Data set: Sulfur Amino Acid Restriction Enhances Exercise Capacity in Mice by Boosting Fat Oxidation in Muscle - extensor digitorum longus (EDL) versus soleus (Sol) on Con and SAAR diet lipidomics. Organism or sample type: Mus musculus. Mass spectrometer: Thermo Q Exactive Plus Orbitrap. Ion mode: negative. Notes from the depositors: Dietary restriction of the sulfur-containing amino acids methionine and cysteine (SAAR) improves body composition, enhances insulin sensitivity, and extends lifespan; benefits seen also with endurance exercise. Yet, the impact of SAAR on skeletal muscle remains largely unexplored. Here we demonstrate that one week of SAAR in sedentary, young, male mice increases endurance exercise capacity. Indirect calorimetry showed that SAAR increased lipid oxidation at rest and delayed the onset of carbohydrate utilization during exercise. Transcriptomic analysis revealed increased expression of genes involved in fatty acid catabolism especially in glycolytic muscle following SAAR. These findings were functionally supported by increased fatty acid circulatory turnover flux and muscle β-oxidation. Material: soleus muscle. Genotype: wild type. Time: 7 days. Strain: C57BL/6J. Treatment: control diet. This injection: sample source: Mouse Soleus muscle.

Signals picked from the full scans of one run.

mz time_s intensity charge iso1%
822.792 1168 1.1e5 1 51
311.151 1168 1.1e5 - -
411.348 1168 7.3e4 - -
453.395 1168 5.7e4 - -
255.104 1169 9.6e4 - -
283.111 1169 9.1e4 - -
443.261 1169 6.9e4 - -
275.169 1169 6.9e4 - -
464.287 1169 6.9e4 - -
720.353 1169 6.4e4 - -
663.914 1169 6.3e4 - -
417.322 1169 6.3e4 - -
944.605 1170 7.9e4 - -
212.982 1170 7.4e4 - -
837.674 1170 6.8e4 - -
443.169 1170 6.1e4 - -
567.298 1170 5.1e4 - -
477.234 1170 5.0e4 - -
760.300 1173 1.6e5 - -
445.244 1173 5.6e4 - -
727.531 1175 8.8e4 - -
403.174 1175 7.1e4 - -
299.223 1175 6.0e4 - -
227.165 1175 5.5e4 - -
717.749 1176 1.0e5 - -
731.612 1176 9.1e4 - -
387.166 1176 8.3e4 - -
299.114 1176 7.5e4 - -
463.234 1176 6.2e4 - -
910.519 1177 9.7e4 - -
577.593 1177 8.5e4 - -
277.145 1177 8.2e4 - -
313.175 1177 7.8e4 - -
421.204 1177 6.1e4 - -
228.977 1177 5.9e4 - -
429.124 1177 5.5e4 - -
937.537 1179 9.6e4 - -
246.953 1179 8.2e4 - -
415.234 1179 6.8e4 - -
766.614 1179 6.7e4 - -
475.256 1179 6.3e4 - -
519.348 1179 6.3e4 - -
990.741 1180 1.0e5 - -
283.116 1180 8.0e4 - -
405.213 1180 6.5e4 - -
327.254 1180 5.9e4 - -
728.533 1180 5.5e4 - -
384.171 1182 9.4e4 - -
343.140 1182 7.4e4 - -
659.453 1182 5.4e4 - -
313.130 1183 8.1e4 - -
201.904 1183 7.7e4 - -
243.961 1183 6.8e4 - -
563.578 1183 6.8e4 - -
329.125 1183 6.0e4 - -
449.239 1183 5.2e4 - -
239.985 1184 8.1e4 - -
285.098 1184 7.2e4 - -
503.203 1184 7.2e4 - -
210.987 1184 6.8e4 - -
338.687 1186 9.6e4 - -
283.119 1186 8.4e4 - -
371.171 1186 8.2e4 - -
745.781 1186 7.0e4 - -
804.450 1186 6.7e4 - -
209.155 1186 6.2e4 - -
227.165 1186 5.2e4 - -
284.953 1186 4.9e4 - -
270.216 1187 7.3e4 - -
425.257 1187 6.4e4 - -
748.387 1187 5.5e4 - -
713.586 1187 5.5e4 - -
409.405 1187 5.0e4 - -
224.951 1188 8.7e4 - -
780.595 1188 6.2e4 - -
211.986 1188 6.2e4 - -
325.311 1188 5.8e4 - -
287.004 1190 7.4e4 - -
224.986 1191 9.0e4 - -
283.111 1191 9.0e4 - -
767.688 1191 7.5e4 - -
821.644 1191 7.2e4 - -
734.946 1191 6.7e4 - -
461.180 1191 6.6e4 - -
234.158 1191 6.5e4 - -
339.145 1191 6.0e4 - -
223.990 1191 5.9e4 - -
321.174 1191 5.1e4 - -
754.581 1193 6.7e4 - -
804.294 1193 6.2e4 - -
219.855 1194 9.0e4 - -
317.124 1194 5.6e4 - -
427.174 1194 5.2e4 - -
474.286 1195 7.4e4 - -
217.108 1195 7.2e4 - -
383.317 1195 6.5e4 - -
304.924 1195 6.0e4 - -
401.218 1195 5.7e4 - -
965.735 1197 1.8e5 1 85
283.028 1197 8.3e4 - -
271.192 1197 7.7e4 - -
453.395 1197 7.0e4 - -
242.961 1197 6.6e4 - -
231.124 1198 7.7e4 - -
371.171 1198 7.1e4 - -
283.119 1198 6.7e4 - -
749.616 1198 6.6e4 - -
360.239 1198 5.7e4 - -
275.150 1198 5.5e4 - -
405.213 1198 5.4e4 - -
244.957 1200 1.1e5 - -
341.223 1200 1.0e5 - -
269.103 1200 7.7e4 - -
223.985 1200 7.5e4 - -
341.270 1200 7.4e4 - -
228.977 1200 6.7e4 - -
433.208 1200 6.5e4 - -
289.129 1200 6.4e4 - -
239.202 1200 6.0e4 - -
503.249 1201 9.9e4 - -
429.213 1201 7.1e4 - -
259.082 1201 6.0e4 - -
698.605 1201 5.5e4 - -
213.077 1202 7.4e4 - -
626.848 1202 6.3e4 - -
202.946 1202 5.9e4 - -
660.918 1202 5.6e4 - -
968.754 1204 9.0e4 - -
236.096 1204 7.1e4 - -
205.090 1204 7.0e4 - -
338.240 1204 6.2e4 - -
701.335 1204 6.0e4 - -
605.624 1204 5.4e4 - -
258.921 1205 8.5e4 - -
311.223 1205 7.3e4 - -
270.252 1205 6.3e4 - -
253.145 1205 5.8e4 - -
451.452 1205 5.5e4 - -
787.828 1205 5.3e4 - -
998.863 1205 5.3e4 - -
503.203 1207 7.5e4 - -
443.228 1207 6.9e4 - -
744.267 1207 6.6e4 - -
447.224 1207 6.6e4 - -
722.650 1207 6.1e4 - -
283.414 1208 8.3e4 - -
283.119 1208 8.2e4 - -
415.197 1208 8.1e4 - -
761.293 1208 7.7e4 - -
401.181 1208 6.7e4 - -
275.169 1208 5.7e4 - -
403.265 1208 4.7e4 - -
461.145 1211 7.0e4 - -
758.955 1212 1.6e5 - -
405.213 1214 6.3e4 - -
795.539 1214 6.2e4 - -
387.166 1214 6.2e4 - -
993.788 1214 6.1e4 - -
302.928 1214 5.8e4 - -
867.722 1215 1.8e5 1 57
321.174 1215 7.1e4 - -
310.177 1215 5.8e4 - -
736.227 1215 5.5e4 - -
663.914 1215 5.0e4 - -
201.904 1216 7.0e4 - -
461.180 1216 5.5e4 - -
834.331 1216 5.1e4 - -
327.254 1218 6.3e4 - -
385.140 1218 6.1e4 - -
239.093 1218 5.5e4 - -
368.242 1219 9.8e4 - -
255.103 1219 8.9e4 - -
464.287 1219 6.7e4 - -
283.112 1221 8.4e4 - -
475.255 1221 7.6e4 - -
269.103 1221 7.4e4 - -
329.124 1221 6.4e4 - -
287.004 1221 5.8e4 - -
283.119 1222 7.6e4 - -
567.297 1222 7.0e4 - -
341.206 1222 6.4e4 - -
801.843 1222 6.2e4 - -
760.282 1223 1.6e5 1 50
311.151 1223 8.9e4 - -
744.269 1223 8.1e4 - -
829.875 1223 7.1e4 - -
373.150 1223 6.6e4 - -
210.987 1223 6.4e4 - -
312.299 1223 6.2e4 - -
750.061 1223 5.9e4 - -
453.395 1223 5.4e4 - -
421.204 1225 7.7e4 - -
789.664 1225 6.6e4 - -
736.212 1225 5.7e4 - -
401.218 1225 5.4e4 - -
313.130 1226 6.7e4 - -
423.234 1228 6.9e4 - -
429.213 1228 5.1e4 - -
463.234 1229 5.9e4 - -
731.609 1229 5.5e4 - -
719.345 1230 7.5e4 - -
205.090 1230 5.9e4 - -
317.124 1230 5.4e4 - -
945.767 1232 1.2e5 - -
489.233 1232 5.9e4 - -
717.573 1233 7.8e4 - -
270.252 1233 7.3e4 - -
998.863 1233 5.3e4 - -
511.292 1234 5.4e4 - -
239.202 1234 5.1e4 - -
760.295 1236 1.8e5 - -
283.416 1236 8.6e4 - -
485.274 1236 6.6e4 - -
773.640 1236 5.5e4 - -
744.280 1237 8.5e4 - -
949.767 1237 5.8e4 - -
224.951 1237 5.6e4 - -
355.176 1237 5.5e4 - -
418.195 1237 5.5e4 - -
834.604 1237 5.3e4 - -
763.278 1237 5.2e4 - -
808.280 1237 4.9e4 - -
804.448 1239 6.0e4 - -
985.884 1240 6.9e4 - -
325.311 1240 6.3e4 - -
212.982 1240 5.8e4 - -
403.264 1242 6.2e4 - -
479.254 1242 5.8e4 - -
310.177 1244 4.9e4 - -
219.175 1244 4.4e4 - -
317.124 1246 6.0e4 - -
255.105 1247 7.4e4 - -
239.093 1247 6.3e4 - -
339.145 1247 5.5e4 - -
734.955 1247 5.2e4 - -
491.317 1248 5.9e4 - -
921.769 1250 7.9e4 - -
804.293 1250 5.8e4 - -
343.140 1253 6.3e4 - -
759.942 1254 5.8e4 - -
